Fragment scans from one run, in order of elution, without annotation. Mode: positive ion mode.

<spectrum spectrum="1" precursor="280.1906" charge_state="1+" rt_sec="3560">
<mz_values>56.9961 57.9580 58.9970 71.0151 87.1090 101.0190 148.9560 150.0060 176.1630 198.0531 206.9810 221.1571 234.1470 237.8530 238.8710 252.0841 261.9560</mz_values>
<intensity_values>160 62 47 29 54 55 961 1000 21 62 44 30 28 39 47 24 26</intensity_values>
</spectrum>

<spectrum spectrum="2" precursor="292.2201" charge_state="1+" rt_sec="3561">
<mz_values>68.8951 89.1001 95.0491 100.9290 104.0220 109.9551 121.9280 127.0470 133.9160 142.1181 164.9401 189.8400 192.0280 200.2311 203.2280 204.2000 215.2510 218.0740 226.9460 234.1960 236.1920 245.9341</mz_values>
<intensity_values>285 545 551 268 273 283 546 293 339 499 292 541 298 357 423 317 827 783 284 330 539 1000</intensity_values>
</spectrum>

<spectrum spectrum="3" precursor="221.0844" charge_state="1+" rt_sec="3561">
<mz_values>44.9371 59.0320 69.0021 73.0511 73.9720 74.9890 81.0060 91.0390 92.9500 95.1071 98.9661 107.0740 111.1110 121.0170 123.0490 135.0450 139.0850 148.8970 163.0341 177.0700 205.0700 209.0040</mz_values>
<intensity_values>42 23 33 195 37 81 25 184 98 40 30 33 26 44 26 44 29 1000 24 63 27 88</intensity_values>
</spectrum>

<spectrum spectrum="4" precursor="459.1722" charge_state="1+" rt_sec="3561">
<mz_values>73.0720 91.1040 149.0940 150.1120 167.0240 167.9410 221.0270 222.0220 225.0420 226.0480 227.9621 239.0871 240.1640 280.9861 281.9340 294.7920 295.2250 296.1360 298.9450 300.0540 314.0230 369.9011</mz_values>
<intensity_values>184 351 750 449 702 368 466 460 1000 750 148 741 528 114 254 158 124 241 612 709 108 135</intensity_values>
</spectrum>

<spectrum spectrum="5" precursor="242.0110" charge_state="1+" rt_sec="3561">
<mz_values>57.0240 57.8951 67.0151 68.9430 70.9470 80.8840 86.0670 88.0251 94.9740 100.9930 105.0230 108.0201 126.0741 139.0271 157.8781 175.9780 197.8130 213.9731 215.8721 216.2321 219.0320 224.0550</mz_values>
<intensity_values>474 159 129 176 148 203 575 327 206 235 169 261 428 131 1000 183 192 121 525 160 148 702</intensity_values>
</spectrum>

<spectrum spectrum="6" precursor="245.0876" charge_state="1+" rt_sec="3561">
<mz_values>54.9220 56.9650 83.0981 86.1031 95.0970 99.0220 107.0580 114.0540 139.9930 143.1731 144.9810 158.8010 160.9610 163.0230 170.9390 179.0651 204.0330 215.0531 216.9821 218.8201 222.0540 227.0721</mz_values>
<intensity_values>317 135 285 275 115 470 113 211 240 131 584 109 620 1000 126 166 781 195 698 236 975 110</intensity_values>
</spectrum>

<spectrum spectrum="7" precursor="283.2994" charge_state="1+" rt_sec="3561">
<mz_values>54.9221 88.0731 142.0220</mz_values>
<intensity_values>107 372 1000</intensity_values>
</spectrum>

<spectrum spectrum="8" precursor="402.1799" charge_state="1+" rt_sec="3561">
<mz_values>70.9760 90.9851 149.0411 221.0321 222.0740 223.0100 224.0750 224.9290 225.9841 227.1650 228.1261 239.8060 240.1300 240.9600 242.0320 296.0441 297.1441 298.0400 298.3500 300.1640 302.1120 387.0040</mz_values>
<intensity_values>759 341 1000 277 457 315 425 480 615 377 588 311 200 205 603 293 301 700 358 272 335 196</intensity_values>
</spectrum>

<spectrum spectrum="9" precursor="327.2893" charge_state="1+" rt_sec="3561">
<mz_values>56.9351 66.9830 71.0600 84.8891 95.0200 98.9790 121.0040 127.1431 136.9981 152.0410 153.0600 163.0981 170.9190 174.9020 215.0271 228.0920 229.0120 233.0641 250.9610 308.9230 309.2340</mz_values>
<intensity_values>81 43 53 48 92 1000 28 22 26 45 98 26 41 92 76 21 90 265 139 20 43</intensity_values>
</spectrum>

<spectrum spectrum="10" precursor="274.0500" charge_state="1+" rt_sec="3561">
<mz_values>68.9670 70.9601 85.9430 87.9990 98.9560 108.0881 108.9701 112.9831 120.9330 122.9440 127.0220 138.8780 193.1400 201.9521 207.0690 218.1481 219.9010 221.1121 229.0020 238.8620 256.0700 257.2470</mz_values>
<intensity_values>294 353 324 205 298 455 321 209 276 355 370 215 295 1000 202 220 873 309 270 203 281 491</intensity_values>
</spectrum>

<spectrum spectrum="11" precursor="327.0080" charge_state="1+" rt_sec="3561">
<mz_values>56.9260 70.9660 72.9671 83.9380 85.0430 90.0210 98.9700 111.1161 141.9380 149.0600 153.9950 174.9950 200.1101 205.0541 220.8790 221.1940 225.0780 234.0481 238.9740 251.0460 255.9860 292.9040</mz_values>
<intensity_values>52 46 76 38 26 37 273 30 27 26 31 48 27 37 406 485 472 114 1000 30 29 32</intensity_values>
</spectrum>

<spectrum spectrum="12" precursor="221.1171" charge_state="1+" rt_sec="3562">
<mz_values>60.9980 62.9380 73.0270 73.9670 74.9081 75.9700 78.9781 86.9910 91.0110 95.1280 96.0170 106.0700 136.9380 138.0020 139.0850 140.0260 147.9100 162.0670 163.0260 165.9321 204.0140 208.0140</mz_values>
<intensity_values>26 44 1000 580 79 40 25 70 984 73 42 37 40 52 29 54 27 59 26 30 495 33</intensity_values>
</spectrum>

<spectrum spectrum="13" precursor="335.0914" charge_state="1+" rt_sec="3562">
<mz_values>83.1060 85.1170 91.0460 98.9920 107.1010 121.0800 133.1260 148.9690 162.8670 165.0701 169.2160 177.0460 186.9191 203.0130 217.2320 225.2000 234.1720 234.7720 239.8841 240.9931 259.1160 317.2090</mz_values>
<intensity_values>177 291 95 102 121 912 96 1000 142 124 113 124 89 97 106 86 148 109 103 490 94 301</intensity_values>
</spectrum>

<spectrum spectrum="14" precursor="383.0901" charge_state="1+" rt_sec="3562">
<mz_values>64.9250 70.8780 94.9571 123.0050 156.8310 175.1020 179.0221 214.0760 215.9541 241.9960 242.9861 244.9621 253.1740 285.0350 291.1260 292.8220 303.2530 309.3260 327.0811 342.9661 355.0261 365.0380</mz_values>
<intensity_values>391 301 241 308 253 327 262 273 273 585 331 400 257 269 350 277 237 448 1000 243 335 430</intensity_values>
</spectrum>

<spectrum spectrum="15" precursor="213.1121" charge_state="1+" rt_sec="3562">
<mz_values>55.0340 56.9641 69.0160 70.9970 77.0700 87.8940 95.0960 97.0680 99.0221 104.9841 121.0901 128.9661 132.1051 136.1440 140.0280 140.9250 142.0480 143.0040 157.9110 171.0420 186.1851 197.1400</mz_values>
<intensity_values>105 264 99 109 205 109 1000 145 90 132 125 77 100 68 116 652 70 70 321 82 126 93</intensity_values>
</spectrum>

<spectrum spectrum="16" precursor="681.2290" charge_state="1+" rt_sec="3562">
<mz_values>90.9901 149.0200 167.1070 189.1190 221.1591 225.0750 226.9550 239.1761 294.8151 299.1481 353.0040 450.3320 457.8340 471.7671 501.3690 521.8780 524.4370 591.5880 599.5790 608.1551 617.0771 635.3630</mz_values>
<intensity_values>354 606 280 168 1000 615 308 742 581 668 176 176 175 198 244 211 159 215 197 203 358 240</intensity_values>
</spectrum>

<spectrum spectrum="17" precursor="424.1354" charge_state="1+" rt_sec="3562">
<mz_values>56.9500 91.0570 98.1111 98.9161 161.0140 169.2140 181.2000 194.9300 220.8580 244.7440 252.9871 301.9641 308.2020 310.7950 312.1380 318.1600 333.0381 337.1490 351.0861 358.9410 361.2660 368.7650</mz_values>
<intensity_values>551 381 218 1000 248 261 210 305 316 230 291 304 205 220 242 257 291 567 240 236 256 488</intensity_values>
</spectrum>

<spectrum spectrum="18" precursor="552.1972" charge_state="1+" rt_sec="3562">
<mz_values>72.9790 149.0721 166.9960 221.0650 222.0570 223.0031 225.1420 226.1121 227.1300 239.0450 240.0780 241.0350 294.9791 296.1580 297.0870 299.0081 301.0060 355.1801 357.1140 369.2090 370.1100 371.0300</mz_values>
<intensity_values>149 265 351 560 225 479 529 146 332 1000 566 699 204 128 387 262 282 145 180 174 221 440</intensity_values>
</spectrum>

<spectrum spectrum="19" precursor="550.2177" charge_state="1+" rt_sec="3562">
<mz_values>148.8490 221.0410 222.1180 223.0811 224.2060 224.9660 225.9540 226.9821 228.0870 239.1720 240.0600 241.0060 241.9820 296.1260 298.2331 299.0470 301.0020 302.1260 356.3240 370.1280 370.9281 371.9020</mz_values>
<intensity_values>258 446 758 978 227 471 728 695 411 1000 872 799 654 357 250 329 798 310 286 334 424 272</intensity_values>
</spectrum>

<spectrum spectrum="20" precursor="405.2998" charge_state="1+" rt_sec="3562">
<mz_values>56.9200 71.0470 73.0411 84.9730 149.0331 151.0691 162.9621 222.0290 222.8800 224.0811 225.0261 226.0771 226.9870 227.8680 229.0020 240.0070 241.9300 296.2710 297.1160 298.1470 301.1290 301.9680</mz_values>
<intensity_values>235 672 175 270 1000 214 160 499 382 415 292 491 724 837 160 228 278 219 188 688 266 368</intensity_values>
</spectrum>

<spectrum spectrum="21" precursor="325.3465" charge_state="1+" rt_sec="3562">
<mz_values>56.9100 69.0040 71.0960 82.9300 85.0351 90.9870 95.1011 97.0830 100.9720 109.0991 155.1531 159.1020 169.0291 177.1350 183.1111 238.8561 243.2291 265.0930 271.1770 282.9301 287.8540 289.0681</mz_values>
<intensity_values>1000 700 767 594 455 356 311 335 321 265 229 282 305 200 221 175 236 192 194 326 176 288</intensity_values>
</spectrum>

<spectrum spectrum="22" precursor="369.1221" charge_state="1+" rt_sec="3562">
<mz_values>56.9220 71.0980 72.9511 73.9621 91.0400 92.0270 100.9860 110.9901 111.9880 129.0220 130.1150 147.0780 147.9330 148.9410 150.0250 167.9020 169.0950 270.0680 285.0250 286.0580 302.0100 356.0490</mz_values>
<intensity_values>216 176 833 149 787 220 449 627 213 946 301 349 150 135 148 112 133 126 380 1000 365 488</intensity_values>
</spectrum>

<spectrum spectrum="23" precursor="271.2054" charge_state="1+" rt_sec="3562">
<mz_values>54.9710 57.0271 71.0490 81.0160 82.9761 84.9960 88.0840 93.0730 95.1220 97.1321 99.0830 109.1500 134.9541 137.1641 142.0430 159.1530 172.9630 197.1391 215.1561 228.8430 229.1921 253.0550</mz_values>
<intensity_values>272 653 485 326 256 310 625 381 453 347 308 252 264 244 1000 362 266 263 279 497 374 377</intensity_values>
</spectrum>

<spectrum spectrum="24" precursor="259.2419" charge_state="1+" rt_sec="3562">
<mz_values>54.9350 56.9401 71.0450 86.0691 95.0480 97.0800 98.9910 101.0640 105.0510 111.0040 121.0461 128.9610 135.1080 137.1320 146.9291 156.9450 159.0240 175.0230 189.1930 213.2460 215.0530 240.9400</mz_values>
<intensity_values>669 261 271 265 399 272 870 968 282 488 263 1000 623 266 491 296 719 402 292 533 871 299</intensity_values>
</spectrum>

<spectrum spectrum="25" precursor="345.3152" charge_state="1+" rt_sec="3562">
<mz_values>101.9750 110.9081 123.1290 134.8530 151.0700 155.0090 159.1241 172.9630 175.0370 191.0500 204.0600 222.0390 224.9201 255.0930 303.2860 327.0700 328.4020</mz_values>
<intensity_values>22 40 53 25 23 27 48 44 37 51 271 1000 27 22 27 67 26</intensity_values>
</spectrum>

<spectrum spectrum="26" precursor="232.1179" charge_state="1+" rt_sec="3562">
<mz_values>42.9600 56.9761 81.0260 90.8640 96.9680 99.0060 100.0090 101.0960 110.9511 122.9170 126.1561 132.0030 137.0280 174.0281 176.0211 177.9930 186.0110 195.8280 201.8311 204.1310 205.9110 221.9220</mz_values>
<intensity_values>173 280 133 138 244 897 352 182 193 215 133 161 371 137 120 115 156 129 154 1000 442 419</intensity_values>
</spectrum>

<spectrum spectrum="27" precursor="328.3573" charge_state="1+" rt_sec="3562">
<mz_values>57.0560 68.8790 70.9800 73.0560 81.0021 83.0901 91.0871 98.9501 111.0840 123.0840 153.1421 154.0820 163.9400 221.0540 225.1310 227.0260 233.8550 239.0700 285.9360 294.8760 311.1851 328.3580</mz_values>
<intensity_values>114 42 71 139 37 32 96 58 80 44 46 32 39 765 213 52 63 1000 38 31 59 201</intensity_values>
</spectrum>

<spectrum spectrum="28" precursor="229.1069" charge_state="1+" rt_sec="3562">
<mz_values>55.0261 56.9610 66.9370 69.0491 83.0690 88.1100 95.1060 97.0680 99.9641 101.0330 105.0610 108.0161 109.0380 114.0440 115.1090 123.0860 141.0350 151.0170 155.0320 173.0250 200.9161 211.0840</mz_values>
<intensity_values>149 60 45 274 75 97 66 65 1000 35 44 375 62 108 133 57 34 117 30 41 41 42</intensity_values>
</spectrum>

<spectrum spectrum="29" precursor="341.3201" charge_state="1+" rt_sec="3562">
<mz_values>54.9120 57.0070 73.0360 80.9730 91.0370 95.1170 99.0561 108.9901 117.1040 122.9020 209.1111 224.8090 257.0750 269.0961 285.2950 323.2431 324.9580</mz_values>
<intensity_values>107 71 592 35 485 21 1000 33 28 28 24 21 26 20 35 45 179</intensity_values>
</spectrum>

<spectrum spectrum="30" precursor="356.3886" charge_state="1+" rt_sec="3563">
<mz_values>57.0070 71.0670 73.0431 73.9540 84.9660 90.9650 97.0690 161.0550 168.9631 177.1281 210.2370 225.9430 249.2130 253.0921 269.1691 269.9200 284.9230 285.2560 285.9601 303.2941 325.9680 339.9040</mz_values>
<intensity_values>223 85 488 230 136 507 84 209 84 125 94 78 270 121 92 185 234 172 1000 108 93 82</intensity_values>
</spectrum>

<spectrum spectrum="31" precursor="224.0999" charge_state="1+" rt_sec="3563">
<mz_values>56.9960 58.9550 73.0450 74.0440 75.0190 79.0091 82.9810 86.0410 91.0100 97.0371 130.1000 140.1291 145.8671 148.9100 150.0180 155.8470 163.8811 165.1960 168.0170 178.1161 203.9461 209.9961</mz_values>
<intensity_values>149 166 241 243 249 104 103 131 272 119 163 116 96 587 1000 120 103 131 188 181 110 341</intensity_values>
</spectrum>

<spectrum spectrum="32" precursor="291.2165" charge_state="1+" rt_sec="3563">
<mz_values>71.0550 95.0910 97.0131 101.0190 107.0280 109.1150 110.9290 119.0830 121.1171 123.0210 134.8701 143.0570 145.1870 149.0611 180.9600 207.1921 209.2060 214.7730 215.1980 222.0170 239.0410 275.1970</mz_values>
<intensity_values>70 48 73 1000 37 60 41 37 46 147 32 35 37 138 28 32 78 41 26 69 38 26</intensity_values>
</spectrum>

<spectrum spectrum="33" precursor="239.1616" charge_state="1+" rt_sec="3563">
<mz_values>44.9320 73.0240 88.1240 89.1270 90.9960 92.0611 95.0240 104.9761 106.0911 112.0620 116.8521 126.1440 134.9551 155.9940 158.0770 166.9661 168.8730 179.9990 208.0290 211.9601 221.9830 223.1471</mz_values>
<intensity_values>309 187 103 96 249 240 167 160 116 134 105 91 131 189 197 89 125 194 102 291 1000 98</intensity_values>
</spectrum>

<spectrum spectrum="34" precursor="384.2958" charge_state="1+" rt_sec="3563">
<mz_values>58.8891 81.0380 102.0060 111.0780 117.1370 135.0540 163.8921 175.0501 189.1770 197.0031 215.1490 242.9430 251.2111 270.2990 278.1210 286.7880 312.0881 320.8720 326.8940 331.4050 338.1380 356.3990</mz_values>
<intensity_values>1000 251 159 274 149 126 82 629 141 146 74 262 132 81 115 85 162 90 123 111 115 87</intensity_values>
</spectrum>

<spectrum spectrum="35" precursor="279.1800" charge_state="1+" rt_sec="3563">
<mz_values>56.9331 68.9990 71.0330 73.0071 80.9451 84.9860 88.9920 91.1000 95.0610 96.9860 109.0970 123.1190 149.0400 149.9680 150.9771 165.0721 224.9560 239.1930 263.1331 264.9190 266.9610 269.0060</mz_values>
<intensity_values>161 236 86 453 159 82 60 488 246 144 123 147 143 271 221 84 142 94 102 427 1000 97</intensity_values>
</spectrum>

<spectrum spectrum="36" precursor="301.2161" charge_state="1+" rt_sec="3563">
<mz_values>54.9790 56.9010 57.9880 95.0310 99.0401 112.9771 126.0590 132.9220 142.0680 173.1490 205.1731 211.0000 214.9150 216.0011 241.9440 244.9670 254.9551 258.9691 259.8801 273.0961 283.1540 284.9520</mz_values>
<intensity_values>134 286 182 142 458 247 176 127 143 195 144 460 379 251 1000 140 421 175 127 141 438 217</intensity_values>
</spectrum>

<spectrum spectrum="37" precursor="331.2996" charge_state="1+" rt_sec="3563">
<mz_values>54.9860 56.9600 71.0920 81.0380 85.0501 91.0630 92.0230 98.9130 106.9690 107.9600 111.1360 117.0330 149.0490 150.0250 161.0140 215.0161 229.2270 259.1540 271.1711 285.2930 295.2260 313.2420</mz_values>
<intensity_values>138 76 53 62 56 54 51 1000 45 98 50 44 68 42 38 98 49 38 49 37 41 38</intensity_values>
</spectrum>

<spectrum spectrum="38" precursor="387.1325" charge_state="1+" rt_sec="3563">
<mz_values>91.0000 107.9561 129.1660 129.8770 147.1571 147.8951 149.0310 150.9651 167.0461 173.8641 222.8740 223.2720 227.0971 228.0281 228.8860 235.0870 268.8900 282.8990 285.9651 298.9361 300.9871 356.2330</mz_values>
<intensity_values>590 349 1000 507 421 394 682 368 360 338 562 442 784 910 540 368 332 459 478 345 548 585</intensity_values>
</spectrum>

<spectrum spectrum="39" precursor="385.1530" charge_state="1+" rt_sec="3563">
<mz_values>73.0030 91.0480 149.0741 151.0100 161.9900 167.0160 169.0540 217.9780 221.1620 222.0920 223.0320 225.0150 226.0580 227.0580 228.8730 239.0430 241.0470 246.1260 297.0800 298.0881 299.1950 301.1330</mz_values>
<intensity_values>331 171 275 129 165 321 175 104 298 111 317 571 285 1000 183 239 380 113 238 107 213 358</intensity_values>
</spectrum>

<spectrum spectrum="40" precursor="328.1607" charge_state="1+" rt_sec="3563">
<mz_values>56.9150 72.9900 85.1081 91.1020 98.9010 111.1441 137.0490 153.9601 175.0501 221.0530 225.0090 227.1381 228.9950 232.8190 233.9951 239.0910 240.0500 242.1990 251.9920 254.0351 282.1190 310.0720</mz_values>
<intensity_values>66 80 32 62 209 33 32 22 38 986 264 49 26 21 57 1000 24 23 22 49 46 23</intensity_values>
</spectrum>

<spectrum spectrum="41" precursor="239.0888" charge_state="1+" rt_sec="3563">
<mz_values>57.0690 58.9530 69.0270 70.9460 73.0370 80.8891 89.0360 91.0460 95.0450 97.0660 105.0690 107.0011 109.0960 123.0380 133.0391 137.0140 162.8740 166.9341 174.9921 179.0651 197.1490 221.0700</mz_values>
<intensity_values>169 127 90 70 301 88 305 793 134 90 320 73 147 200 141 68 86 111 90 72 67 1000</intensity_values>
</spectrum>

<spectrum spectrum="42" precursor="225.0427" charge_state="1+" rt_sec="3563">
<mz_values>54.9660 72.9830 83.0270 121.0891 209.0641</mz_values>
<intensity_values>1000 189 501 25 46</intensity_values>
</spectrum>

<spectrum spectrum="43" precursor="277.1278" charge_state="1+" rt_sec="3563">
<mz_values>54.9630 56.9720 83.0560 95.0301 98.9800 100.0830 109.0890 121.0350 123.0450 133.0441 135.1081 156.9420 159.0870 161.0701 171.1610 179.0240 183.1211 188.9580 217.1730 221.1500 235.2040 258.9980</mz_values>
<intensity_values>49 229 48 59 68 59 61 50 59 129 81 402 225 137 106 73 50 82 51 232 1000 52</intensity_values>
</spectrum>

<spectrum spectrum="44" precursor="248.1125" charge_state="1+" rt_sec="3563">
<mz_values>55.9020 57.9610 58.9350 79.0240 80.9440 86.0710 90.9021 101.0461 105.1230 118.1230 126.8930 149.8310 161.1251 162.1310 190.9390 194.1470 203.9790 206.1690 220.2090 222.7471 228.9070 231.9960</mz_values>
<intensity_values>213 175 644 387 539 190 498 1000 304 156 228 159 382 527 162 417 814 452 220 253 180 495</intensity_values>
</spectrum>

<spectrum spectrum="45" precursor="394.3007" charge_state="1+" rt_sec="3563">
<mz_values>78.9330 83.0791 112.9440 115.0411 149.0281 151.1300 165.8961 172.1541 183.0190 201.9640 253.2490 279.1450 282.2191 293.9661 313.3151 322.9470 348.0590 348.8710 352.7640 363.3960 366.4060 376.2260</mz_values>
<intensity_values>351 443 438 335 465 574 280 337 292 415 1000 437 764 361 475 422 754 308 543 438 818 783</intensity_values>
</spectrum>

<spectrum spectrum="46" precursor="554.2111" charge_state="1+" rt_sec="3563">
<mz_values>72.9670 150.9490 221.1031 222.9801 224.0000 225.0960 226.9660 239.1650 240.0760 240.9790 297.0950 299.1111 299.9700 301.1290 302.9900 355.1150 371.1290 372.0210 372.9970 373.3661 405.1750 554.2090</mz_values>
<intensity_values>186 259 434 683 379 335 634 422 339 1000 347 495 252 333 320 271 170 204 395 206 166 310</intensity_values>
</spectrum>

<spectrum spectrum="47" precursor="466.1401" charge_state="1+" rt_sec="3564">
<mz_values>91.0360 167.1120 168.9581 193.1641 213.9610 223.1411 234.8050 291.3441 299.3250 324.6631 325.0911 344.9110 360.9820 361.9550 362.8750 363.8451 369.4211 381.0270 391.0921 392.8570 420.1271 432.9991</mz_values>
<intensity_values>290 224 228 188 158 951 182 329 256 212 309 379 829 486 1000 215 148 230 224 173 365 364</intensity_values>
</spectrum>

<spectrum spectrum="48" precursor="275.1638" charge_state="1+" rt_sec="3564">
<mz_values>56.9220 71.0460 81.0890 89.0711 95.0430 104.9720 109.0041 122.9770 133.1161 134.0990 147.0900 149.0141 157.0520 159.1000 172.9131 201.1580 210.1270 214.9851 217.1470 219.2100 228.8981 257.3080</mz_values>
<intensity_values>676 570 631 523 459 469 398 438 679 445 450 892 307 386 594 638 294 425 280 284 290 1000</intensity_values>
</spectrum>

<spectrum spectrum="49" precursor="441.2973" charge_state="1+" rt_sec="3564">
<mz_values>87.0350 99.0941 100.0651 102.0031 142.0120 143.1220 152.9730 241.0440 241.8770 259.9250 285.1760 315.1591 323.0921 335.2090 353.0001 374.3680 381.8081 387.3170 389.0240 406.0261 413.7350 433.2660</mz_values>
<intensity_values>48 1000 372 75 69 63 45 44 47 54 51 56 68 51 318 49 43 61 79 58 44 66</intensity_values>
</spectrum>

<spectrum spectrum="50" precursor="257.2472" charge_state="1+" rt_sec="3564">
<mz_values>56.9910 57.8980 69.0380 70.9191 83.0751 96.9390 108.0950 109.1240 123.0810 125.0310 134.9151 142.0341 158.9110 162.8150 172.1670 174.1950 181.1960 212.1140 223.0251 225.2610 229.9060 230.2460</mz_values>
<intensity_values>365 1000 226 204 263 281 216 406 353 220 190 501 178 166 164 171 181 575 168 181 664 337</intensity_values>
</spectrum>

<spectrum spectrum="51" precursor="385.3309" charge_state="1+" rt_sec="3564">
<mz_values>72.9860 91.0000 98.9790 149.0200 159.9550 167.0020 221.0600 225.0331 227.0461 239.0441 243.9200 281.2090 295.0530 299.0720 313.1260</mz_values>
<intensity_values>164 142 199 147 43 192 396 1000 179 482 54 20 128 228 31</intensity_values>
</spectrum>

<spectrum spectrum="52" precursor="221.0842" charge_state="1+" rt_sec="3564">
<mz_values>44.9330 57.0170 73.0171 75.0571 89.0700 91.0540 92.0770 93.0110 97.0320 107.0890 121.0211 148.9400 162.9760 176.9990 205.0380 209.0050</mz_values>
<intensity_values>37 35 141 76 30 187 29 98 23 24 36 1000 26 78 34 68</intensity_values>
</spectrum>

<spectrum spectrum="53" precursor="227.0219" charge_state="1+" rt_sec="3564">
<mz_values>54.9550 69.0120 72.9790 83.0710 88.0110 97.1031 100.0820 105.0730 108.0201 109.0530 114.0331 115.1520 150.9790 154.9541 183.0210</mz_values>
<intensity_values>66 157 28 42 73 42 1000 23 194 32 109 81 34 23 37</intensity_values>
</spectrum>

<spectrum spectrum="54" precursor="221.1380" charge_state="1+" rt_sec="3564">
<mz_values>57.0410 73.0471 75.0340 91.0760 92.9640 95.0281 105.0360 109.0870 137.1030 161.0061 175.1071 179.1570 206.9980</mz_values>
<intensity_values>26 872 39 1000 25 70 28 23 27 28 29 32 20</intensity_values>
</spectrum>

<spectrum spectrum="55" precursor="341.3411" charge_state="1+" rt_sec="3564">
<mz_values>56.9980 72.9471 99.0411 225.0701 269.1100 285.2470 325.0820</mz_values>
<intensity_values>35 256 1000 22 39 22 90</intensity_values>
</spectrum>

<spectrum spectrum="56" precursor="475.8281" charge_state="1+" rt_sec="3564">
<mz_values>73.0281 90.0011 90.9941 149.0880 163.9780 167.0031 221.0081 222.8390 223.1660 225.0681 227.0070 228.9591 237.9661 239.1060 281.0400 284.9290 295.1081 299.0360 300.0650 313.1580 355.0610 369.1730</mz_values>
<intensity_values>138 28 95 570 26 523 891 22 49 912 160 27 27 1000 161 64 761 925 24 121 122 889</intensity_values>
</spectrum>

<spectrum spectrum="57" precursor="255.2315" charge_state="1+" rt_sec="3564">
<mz_values>54.9440 57.0150 69.0220 71.0860 83.0370 85.0540 95.0660 99.0880 107.9850 109.0240 120.9161 121.9350 135.9861 141.1701 141.8961 148.9680 159.0450 183.1960 201.0601 214.0510 214.8990 239.1801</mz_values>
<intensity_values>483 1000 229 403 387 256 379 207 702 404 350 223 498 202 208 261 325 300 208 264 219 477</intensity_values>
</spectrum>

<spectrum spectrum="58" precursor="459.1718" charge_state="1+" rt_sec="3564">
<mz_values>72.9940 91.0411 148.9700 166.9420 223.0491 225.0360 341.0220 343.0240 358.9280 429.0951 445.1070</mz_values>
<intensity_values>127 103 98 74 50 61 154 26 1000 294 35</intensity_values>
</spectrum>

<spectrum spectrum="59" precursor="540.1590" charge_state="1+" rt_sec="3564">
<mz_values>90.9740 149.0101 209.9270 282.9841 287.1220 299.0771 301.0670 302.1411 302.9970 317.9370 332.3810 333.3661 358.8410 359.2361 381.7390 416.8501 419.2161 425.8531 467.9041 470.5641 494.5160 507.0831</mz_values>
<intensity_values>198 569 224 209 189 655 1000 324 576 284 333 200 190 225 272 368 310 191 232 180 247 278</intensity_values>
</spectrum>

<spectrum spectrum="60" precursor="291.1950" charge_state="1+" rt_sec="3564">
<mz_values>56.9591 59.0110 68.9780 81.0900 85.0271 89.1000 99.1380 104.9280 108.9730 120.9550 123.1170 124.9560 137.0680 149.0640 161.0960 196.9980 214.8581 222.0531 245.0221 248.9711 255.3030 273.0511</mz_values>
<intensity_values>1000 241 119 218 145 191 211 140 233 190 187 143 125 186 150 147 252 162 123 357 205 239</intensity_values>
</spectrum>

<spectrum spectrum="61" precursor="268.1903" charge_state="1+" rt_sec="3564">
<mz_values>56.9930 57.9560 58.9520 82.9550 88.9761 110.9890 131.0831 138.9381 148.1150 148.9531 150.0150 151.8091 177.1281 193.9700 196.8280 211.0970 222.8161 232.1700 233.1430 239.7950 249.9851 251.1800</mz_values>
<intensity_values>737 197 686 629 224 301 198 226 236 222 493 228 216 221 198 585 294 223 373 239 1000 327</intensity_values>
</spectrum>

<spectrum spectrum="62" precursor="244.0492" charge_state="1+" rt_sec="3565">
<mz_values>54.9810 57.0540 72.9970 83.0431 84.9690 97.0911 102.8960 110.9390 112.0090 116.0340 121.0670 129.8681 131.9581 141.0260 157.9260 159.9100 162.0390 162.9220 213.9491 215.8580 226.1500 233.8800</mz_values>
<intensity_values>676 38 262 1000 80 40 61 25 116 25 29 58 56 29 91 383 57 27 51 167 99 74</intensity_values>
</spectrum>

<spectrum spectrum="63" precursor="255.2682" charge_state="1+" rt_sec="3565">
<mz_values>54.9351 56.9510 69.0300 70.8901 81.0130 83.0170 85.0660 95.0970 97.0841 99.0650 109.0630 111.0461 121.0740 137.0331 142.0810 149.0960 150.9700 158.9560 181.0901 213.0920 227.1640 237.0350</mz_values>
<intensity_values>648 1000 684 264 187 369 301 386 598 281 196 222 301 177 373 209 176 174 169 171 153 194</intensity_values>
</spectrum>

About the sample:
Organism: Homo sapiens
MS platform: Orbitrap Eclipse
Sample: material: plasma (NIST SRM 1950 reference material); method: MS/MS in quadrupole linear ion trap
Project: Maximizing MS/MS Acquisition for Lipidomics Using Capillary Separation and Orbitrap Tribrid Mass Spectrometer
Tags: lipidomics, nanoLC, tribrid instrument
Repository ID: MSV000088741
